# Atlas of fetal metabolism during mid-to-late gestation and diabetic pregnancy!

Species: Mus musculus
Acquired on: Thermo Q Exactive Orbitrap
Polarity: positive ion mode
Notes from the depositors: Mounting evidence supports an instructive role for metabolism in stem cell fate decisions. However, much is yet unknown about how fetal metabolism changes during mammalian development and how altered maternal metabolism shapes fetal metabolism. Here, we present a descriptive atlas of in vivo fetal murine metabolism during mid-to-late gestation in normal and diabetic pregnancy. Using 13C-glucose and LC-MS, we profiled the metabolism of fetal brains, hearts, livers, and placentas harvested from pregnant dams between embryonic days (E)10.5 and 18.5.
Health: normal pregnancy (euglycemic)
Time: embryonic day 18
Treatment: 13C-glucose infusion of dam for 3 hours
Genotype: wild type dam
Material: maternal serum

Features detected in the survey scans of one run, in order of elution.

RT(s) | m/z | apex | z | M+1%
1122 | 234.9169 | 2.6e5 | 1 | 2
1122 | 318.8986 | 1.2e5 | - | -
1122 | 274.9090 | 1.2e5 | - | -
1122 | 526.8808 | 5.2e4 | - | -
1122 | 140.9710 | 4.6e4 | - | -
1122 | 402.8806 | 4.2e4 | - | -
1122 | 424.8625 | 2.5e4 | - | -
1122 | 212.0631 | 2.1e4 | - | -
1122 | 632.8445 | 2.0e4 | - | -
1122 | 212.9350 | 1.7e4 | - | -
1122 | 816.7823 | 1.7e4 | - | -
1122 | 442.8988 | 1.5e4 | - | -
1122 | 608.7997 | 9.7e3 | - | -
1122 | 568.7821 | 8.7e3 | - | -
1122 | 656.8047 | 8.6e3 | - | -
1122 | 714.7671 | 8.6e3 | - | -
1122 | 508.8444 | 8.4e3 | - | -
1122 | 637.8271 | 7.8e3 | - | -
1122 | 128.9145 | 7.7e3 | - | -
1122 | 687.8043 | 7.2e3 | - | -
1122 | 186.9114 | 7.2e3 | - | -
1122 | 544.8541 | 6.5e3 | - | -
1122 | 740.7862 | 6.3e3 | - | -
1122 | 679.8181 | 6.3e3 | - | -
1122 | 798.7488 | 6.0e3 | - | -
1122 | 552.8095 | 5.7e3 | - | -
1122 | 984.7471 | 5.6e3 | - | -
1122 | 101.0711 | 5.5e3 | - | -
1122 | 640.8315 | 4.9e3 | - | -
1122 | 171.0881 | 4.9e3 | - | -
1122 | 170.9497 | 4.8e3 | - | -
1122 | 398.8703 | 4.6e3 | - | -
1122 | 172.1689 | 4.3e3 | - | -
1126 | 296.9168 | 1.5e5 | 1 | 4
1126 | 380.8986 | 8.2e4 | - | -
1126 | 274.9349 | 5.7e4 | - | -
1126 | 564.8365 | 3.8e4 | - | -
1126 | 648.8182 | 3.5e4 | - | -
1126 | 480.8546 | 3.1e4 | - | -
1126 | 486.8625 | 3.0e4 | - | -
1126 | 484.8932 | 3.0e4 | - | -
1126 | 732.8001 | 2.6e4 | - | -
1126 | 380.8729 | 2.4e4 | - | -
1126 | 252.9272 | 2.1e4 | - | -
1126 | 626.8365 | 2.1e4 | - | -
1126 | 462.8181 | 2.1e4 | - | -
1126 | 446.8443 | 1.9e4 | - | -
1126 | 610.8625 | 1.9e4 | - | -
1126 | 458.8724 | 1.8e4 | - | -
1126 | 710.8180 | 1.8e4 | - | -
1126 | 250.9320 | 1.7e4 | - | -
1126 | 716.8261 | 1.5e4 | - | -
1126 | 694.8442 | 1.3e4 | - | -
1126 | 832.7560 | 1.2e4 | - | -
1126 | 184.9607 | 1.2e4 | - | -
1126 | 654.8258 | 1.1e4 | - | -
1126 | 900.7642 | 1.1e4 | - | -
1126 | 378.8783 | 1.1e4 | - | -
1126 | 698.7944 | 1.1e4 | - | -
1126 | 692.7824 | 1.0e4 | - | -
1126 | 800.8081 | 1.0e4 | - | -
1126 | 614.8128 | 1.0e4 | - | -
1126 | 794.8009 | 8.5e3 | - | -
1126 | 128.9372 | 8.0e3 | - | -
1126 | 606.8267 | 7.9e3 | - | -
1126 | 690.8088 | 7.6e3 | - | -
1126 | 592.8257 | 7.5e3 | - | -
1126 | 676.8085 | 7.5e3 | - | -
1126 | 502.8108 | 7.2e3 | - | -
1126 | 667.7957 | 7.0e3 | - | -
1126 | 486.8368 | 6.8e3 | - | -
1126 | 226.9034 | 6.1e3 | - | -
1126 | 625.8033 | 6.0e3 | - | -
1126 | 595.8365 | 5.9e3 | - | -
1126 | 721.8089 | 5.8e3 | - | -
1126 | 584.7557 | 5.8e3 | - | -
1126 | 530.8266 | 5.7e3 | - | -
1126 | 118.0502 | 5.6e3 | - | -
1126 | 168.9218 | 5.6e3 | - | -
1126 | 313.8939 | 5.0e3 | - | -
1129 | 586.8182 | 1.9e4 | - | -
1129 | 524.8182 | 1.4e4 | - | -
1129 | 810.7750 | 6.5e3 | - | -
1129 | 782.7770 | 6.4e3 | - | -
1129 | 653.8012 | 6.3e3 | - | -
1129 | 709.7872 | 5.4e3 | - | -
1133 | 206.9427 | 2.8e4 | - | -
1133 | 169.9489 | 6.1e3 | - | -
1133 | 328.9086 | 5.9e3 | - | -
1133 | 177.0852 | 4.0e3 | - | -
1136 | 212.0112 | 2.7e4 | - | -
1136 | 212.0565 | 1.1e4 | - | -
1136 | 756.7599 | 6.3e3 | - | -
1136 | 854.7380 | 5.6e3 | - | -
1136 | 89.0712 | 5.2e3 | - | -
1140 | 686.7739 | 1.5e4 | - | -
1140 | 394.8518 | 1.2e4 | - | -
1140 | 372.8698 | 7.6e3 | - | -
1140 | 362.0214 | 5.7e3 | - | -
1143 | 251.8938 | 5.7e3 | - | -
1143 | 414.8451 | 5.5e3 | - | -
1143 | 185.9228 | 5.0e3 | - | -
1143 | 582.8079 | 4.0e3 | - | -
1147 | 137.0804 | 4.1e3 | - | -
1151 | 185.1531 | 4.1e3 | - | -
1154 | 742.7660 | 7.7e3 | - | -
1154 | 302.9007 | 6.3e3 | - | -
1154 | 144.9329 | 5.6e3 | - | -
1154 | 374.8258 | 4.4e3 | - | -
1158 | 500.8673 | 2.5e4 | - | -
1158 | 388.8019 | 1.3e4 | - | -
1158 | 534.7840 | 9.7e3 | - | -
1158 | 144.9745 | 8.2e3 | - | -
1158 | 212.1149 | 8.0e3 | - | -
1158 | 718.7218 | 7.7e3 | - | -
1158 | 410.8254 | 7.2e3 | - | -
1158 | 780.7215 | 6.4e3 | - | -
1158 | 864.7048 | 5.7e3 | - | -
1158 | 556.7651 | 5.0e3 | - | -
1158 | 123.1166 | 4.5e3 | - | -
1161 | 612.7580 | 1.2e4 | - | -
1161 | 512.8023 | 1.1e4 | - | -
1161 | 428.7951 | 8.7e3 | - | -
1161 | 242.8772 | 6.8e3 | - | -
1161 | 366.8647 | 4.7e3 | - | -
1165 | 344.8537 | 1.1e4 | - | -
1165 | 304.8614 | 1.0e4 | - | -
1165 | 696.7399 | 9.4e3 | - | -
1165 | 322.8751 | 6.7e3 | - | -
1165 | 598.7822 | 5.8e3 | - | -
1165 | 550.7581 | 5.5e3 | - | -
1165 | 288.8876 | 5.3e3 | - | -
1165 | 388.8451 | 5.3e3 | - | -
1165 | 152.0700 | 4.6e3 | - | -
1165 | 308.8806 | 4.1e3 | - | -
1169 | 574.8025 | 2.6e4 | - | -
1169 | 322.8307 | 2.5e4 | - | -
1169 | 266.9058 | 1.5e4 | - | -
1169 | 450.8024 | 1.1e4 | - | -
1169 | 284.8749 | 6.8e3 | - | -
1169 | 712.7139 | 5.9e3 | - | -
1169 | 212.1109 | 5.5e3 | - | -
1169 | 202.8852 | 4.3e3 | - | -
1169 | 205.1176 | 4.1e3 | - | -
1172 | 222.9164 | 3.2e4 | - | -
1172 | 366.8202 | 2.8e4 | - | -
1172 | 428.8203 | 2.6e4 | - | -
1172 | 212.0633 | 2.5e4 | - | -
1172 | 406.8383 | 1.1e4 | - | -
1172 | 346.8361 | 7.9e3 | - | -
1172 | 576.8006 | 7.2e3 | - | -
1172 | 628.7325 | 6.0e3 | - | -
1172 | 430.8190 | 5.9e3 | - | -
1172 | 404.7761 | 5.0e3 | - | -
1172 | 466.8226 | 4.4e3 | - | -
1176 | 282.8383 | 7.0e4 | - | -
1176 | 344.8383 | 3.8e4 | - | -
1176 | 212.1773 | 3.4e4 | - | -
1176 | 260.8565 | 2.9e4 | - | -
1176 | 284.8364 | 1.7e4 | - | -
1176 | 590.7764 | 1.6e4 | - | -
1176 | 218.8650 | 1.5e4 | - | -
1176 | 196.9373 | 1.2e4 | - | -
1176 | 490.8203 | 1.1e4 | - | -
1176 | 382.7941 | 1.1e4 | - | -
1176 | 444.7938 | 1.1e4 | - | -
1176 | 262.8547 | 7.7e3 | - | -
1176 | 320.8353 | 7.3e3 | - | -
1176 | 338.8046 | 6.9e3 | - | -
1176 | 368.8179 | 6.4e3 | - | -
1176 | 360.8273 | 6.2e3 | - | -
1176 | 338.8495 | 6.1e3 | - | -
1176 | 404.8207 | 6.0e3 | - | -
1176 | 258.8513 | 6.0e3 | - | -
1176 | 606.7506 | 5.6e3 | - | -
1176 | 466.7754 | 5.6e3 | - | -
1176 | 377.9952 | 5.5e3 | - | -
1176 | 506.7943 | 5.4e3 | - | -
1176 | 420.7949 | 4.4e3 | - | -
1176 | 168.0957 | 4.0e3 | - | -
1179 | 216.8669 | 6.6e4 | - | -
1179 | 298.8121 | 1.8e4 | - | -
1179 | 360.8121 | 1.2e4 | - | -
1179 | 244.9241 | 1.1e4 | - | -
1179 | 516.8415 | 9.9e3 | - | -
1179 | 312.0241 | 6.8e3 | - | -
1179 | 528.7756 | 6.1e3 | - | -
1179 | 282.8797 | 5.9e3 | - | -
1179 | 300.8102 | 5.2e3 | - | -
1179 | 279.0920 | 5.1e3 | - | -
1179 | 592.7750 | 4.8e3 | - | -
1179 | 95.0606 | 4.5e3 | - | -
1183 | 178.8728 | 2.4e4 | - | -
1183 | 322.8566 | 1.7e4 | - | -
1183 | 276.8304 | 7.3e3 | - | -
1183 | 382.8394 | 6.8e3 | - | -
1183 | 398.8147 | 6.8e3 | - | -
1183 | 160.9228 | 5.1e3 | - | -
1183 | 254.8641 | 4.9e3 | - | -
1183 | 422.8122 | 4.9e3 | - | -
